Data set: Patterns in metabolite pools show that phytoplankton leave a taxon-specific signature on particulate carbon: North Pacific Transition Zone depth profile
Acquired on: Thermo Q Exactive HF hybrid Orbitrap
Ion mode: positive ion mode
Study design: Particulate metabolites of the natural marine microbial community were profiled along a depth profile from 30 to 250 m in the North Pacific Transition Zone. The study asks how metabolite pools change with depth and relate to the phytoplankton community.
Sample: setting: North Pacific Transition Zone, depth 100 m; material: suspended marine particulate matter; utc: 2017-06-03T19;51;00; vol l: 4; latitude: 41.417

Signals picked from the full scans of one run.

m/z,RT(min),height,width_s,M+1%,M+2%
133.076,6.96,3.0e4,5,-,-
445.274,6.98,5.9e4,120,-,-
498.648,6.98,3.9e4,7,-,-
113.035,6.98,3.7e4,7,-,-
204.113,6.98,3.3e4,5,-,-
373.962,6.98,3.2e4,6,-,-
121.076,6.98,3.1e4,18,-,-
345.120,6.99,5.0e4,11,-,-
194.093,6.99,4.0e4,25,-,-
244.133,6.99,3.9e4,18,-,-
158.101,6.99,3.8e4,14,-,-
148.039,6.99,2.8e4,14,-,-
686.690,7.01,4.1e4,12,-,-
603.691,7.01,4.1e4,8,-,-
634.271,7.01,3.4e4,9,-,-
579.688,7.02,4.3e4,8,-,-
209.129,7.02,4.2e4,15,-,-
169.109,7.02,4.2e4,35,-,-
243.134,7.02,3.6e4,13,-,-
183.102,7.02,3.5e4,11,-,-
240.123,7.02,3.2e4,14,-,-
134.033,7.02,3.1e4,8,-,-
146.081,7.02,3.1e4,8,-,-
323.138,7.04,6.0e4,11,-,-
172.097,7.04,3.9e4,6,-,-
245.150,7.04,3.3e4,13,-,-
196.108,7.05,5.6e4,103,-,-
177.077,7.05,4.5e4,94,-,-
149.931,7.05,3.9e4,28,-,-
212.258,7.05,3.5e4,5,-,-
249.185,7.05,3.3e4,24,-,-
154.061,7.05,3.2e4,9,-,-
244.264,7.05,3.1e4,6,-,-
112.062,7.05,3.0e4,5,-,-
89.080,7.05,3.0e4,5,-,-
126.055,7.07,4.9e4,72,-,-
225.123,7.07,4.6e4,13,-,-
108.056,7.07,3.8e4,21,-,-
154.072,7.07,3.6e4,26,-,-
281.150,7.07,3.2e4,9,-,-
174.113,7.08,7.1e4,27,-,-
206.140,7.08,3.7e4,10,-,-
184.133,7.10,3.2e4,5,-,-
659.253,7.10,3.1e4,12,-,-
196.097,7.10,3.0e4,7,-,-
106.066,7.10,2.8e4,9,-,-
162.113,7.11,7.4e4,22,-,-
64.065,7.11,3.7e4,17,-,-
256.263,7.11,3.3e4,11,-,-
237.123,7.11,3.3e4,11,-,-
184.097,7.11,3.2e4,6,-,-
240.171,7.11,3.1e4,16,-,-
210.113,7.13,4.9e4,153,-,-
244.112,7.13,4.4e4,6,-,-
199.181,7.13,3.8e4,37,-,-
121.076,7.13,3.5e4,14,-,-
328.202,7.13,3.0e4,6,-,-
154.086,7.14,5.0e4,36,-,-
136.076,7.14,3.3e4,23,-,-
173.129,7.16,4.7e4,17,-,-
138.091,7.16,3.8e4,5,-,-
156.138,7.16,3.3e4,9,-,-
251.985,7.16,3.3e4,7,-,-
109.102,7.17,5.3e4,92,-,-
211.108,7.17,3.6e4,14,-,-
60.056,7.17,2.9e4,11,-,-
193.002,7.19,3.0e4,18,-,-
297.160,7.21,4.3e4,23,-,-
152.118,7.22,4.6e4,290,-,-
107.049,7.22,3.7e4,5,-,-
154.097,7.24,1.5e5,103,-,-
137.082,7.24,1.3e5,5,-,-
73.077,7.24,1.3e5,5,-,-
114.067,7.24,1.2e5,70,-,-
142.098,7.24,1.2e5,116,-,-
167.045,7.24,1.2e5,167,-,-
179.093,7.24,8.7e4,25,-,-
115.087,7.24,8.5e4,21,-,-
205.109,7.24,7.6e4,122,-,-
184.108,7.24,7.5e4,22,-,-
139.098,7.24,7.0e4,107,-,-
285.030,7.24,6.8e4,82,-,-
164.093,7.24,6.8e4,73,-,-
169.108,7.24,6.6e4,7,-,-
144.077,7.24,6.3e4,80,-,-
100.051,7.24,5.7e4,62,-,-
202.108,7.24,5.5e4,142,-,-
161.082,7.24,5.1e4,8,-,-
179.118,7.24,4.7e4,18,-,-
283.165,7.24,4.6e4,23,-,-
89.035,7.24,4.3e4,23,-,-
220.119,7.24,4.2e4,7,-,-
209.103,7.24,4.0e4,6,-,-
331.202,7.24,3.9e4,9,-,-
174.103,7.24,3.6e4,16,-,-
206.129,7.24,3.4e4,7,-,-
187.097,7.24,2.8e4,8,-,-
188.128,7.25,5.0e4,182,-,-
170.092,7.27,9.1e4,25,-,-
593.199,7.27,7.1e4,35,-,-
153.066,7.27,6.0e4,105,-,-
256.166,7.27,6.0e4,167,-,-
446.865,7.27,5.7e4,59,-,-
175.087,7.27,5.1e4,424,-,-
156.113,7.27,4.6e4,22,-,-
146.081,7.27,4.0e4,14,-,-
180.008,7.27,4.0e4,11,-,-
187.999,7.27,3.9e4,17,-,-
204.113,7.27,3.8e4,15,-,-
98.080,7.27,3.3e4,9,-,-
422.184,7.28,7.0e4,64,-,-
176.118,7.28,3.3e4,12,-,-
161.096,7.28,3.0e4,14,-,-
227.139,7.30,7.7e4,156,-,-
183.113,7.30,3.7e4,9,-,-
238.119,7.30,3.2e4,12,-,-
189.123,7.31,1.4e5,19,-,-
167.082,7.31,7.4e4,161,-,-
487.156,7.31,5.2e4,29,-,-
373.962,7.31,4.4e4,10,-,-
153.139,7.31,3.8e4,17,-,-
166.117,7.31,3.6e4,7,-,-
244.264,7.31,3.5e4,15,-,-
84.058,7.33,9.0e4,275,-,-
192.123,7.33,8.8e4,22,-,-
216.124,7.33,4.4e4,24,-,-
184.097,7.33,3.7e4,7,-,-
151.012,7.33,3.5e4,19,-,-
439.211,7.33,3.3e4,5,-,-
239.128,7.33,3.3e4,6,-,-
127.070,7.34,1.2e5,62,-,-
487.655,7.34,7.1e4,27,-,-
154.061,7.34,4.9e4,13,-,-
208.108,7.34,4.8e4,30,-,-
105.045,7.34,4.5e4,73,-,-
111.075,7.34,4.2e4,24,-,-
193.002,7.34,4.1e4,10,-,-
291.069,7.34,4.0e4,12,-,-
218.129,7.34,3.8e4,29,-,-
172.097,7.36,1.1e5,21,-,-
603.691,7.36,6.4e4,20,-,-
163.075,7.36,5.9e4,260,-,-
302.139,7.36,4.8e4,197,-,-
154.086,7.36,4.4e4,9,-,-
190.050,7.36,4.1e4,15,-,-
60.064,7.36,4.0e4,17,-,-
238.915,7.37,7.1e4,55,-,-
423.120,7.37,4.8e4,49,-,-
274.274,7.37,4.4e4,19,-,-
206.129,7.37,3.9e4,7,-,-
695.323,7.37,3.7e4,7,-,-
315.043,7.37,3.7e4,7,-,-
156.102,7.39,4.4e4,48,-,-
336.326,7.39,3.4e4,24,-,-
118.181,7.40,8.8e4,17,-,-
194.129,7.40,7.4e4,217,-,-
166.109,7.40,5.7e4,23,-,-
210.076,7.40,5.7e4,77,-,-
277.199,7.40,5.6e4,156,-,-
413.778,7.40,4.8e4,10,-,-
165.102,7.41,1.1e5,85,-,-
561.700,7.41,9.5e4,22,-,-
96.058,7.41,8.1e4,129,-,-
142.069,7.41,7.6e4,17,-,-
592.700,7.41,6.5e4,20,-,-
114.055,7.41,6.3e4,37,-,-
356.938,7.41,6.0e4,26,-,-
529.147,7.41,4.7e4,7,-,-
339.921,7.41,4.7e4,83,-,-
130.061,7.41,4.6e4,9,-,-
167.118,7.41,4.6e4,5,-,-
281.150,7.41,4.3e4,25,-,-
249.185,7.41,4.1e4,9,-,-
530.143,7.41,3.8e4,10,-,-
172.110,7.41,3.5e4,7,-,-
168.077,7.43,1.1e5,366,-,-
117.992,7.43,9.2e4,17,-,-
140.068,7.43,7.3e4,19,-,-
235.165,7.43,5.2e4,10,-,-
148.039,7.43,4.6e4,42,-,-
280.121,7.43,3.9e4,9,-,-
173.128,7.43,3.6e4,29,-,-
396.169,7.43,3.5e4,10,-,-
174.103,7.43,3.5e4,10,-,-
234.134,7.43,3.1e4,8,-,-
382.200,7.45,7.8e4,22,-,-
207.018,7.45,5.6e4,78,-,-
124.112,7.45,5.0e4,115,-,-
211.144,7.45,4.9e4,8,-,-
118.118,7.45,4.6e4,10,-,-
340.619,7.46,8.6e4,47,-,-
227.531,7.46,7.3e4,24,-,-
313.143,7.46,5.2e4,121,-,-
175.087,7.46,5.1e4,93,-,-
86.097,7.48,1.3e5,24,-,-
456.657,7.48,6.0e4,20,-,-
340.165,7.48,4.9e4,36,-,-
236.910,7.48,4.8e4,98,-,-
474.144,7.48,4.2e4,8,-,-
205.127,7.48,4.1e4,9,-,-
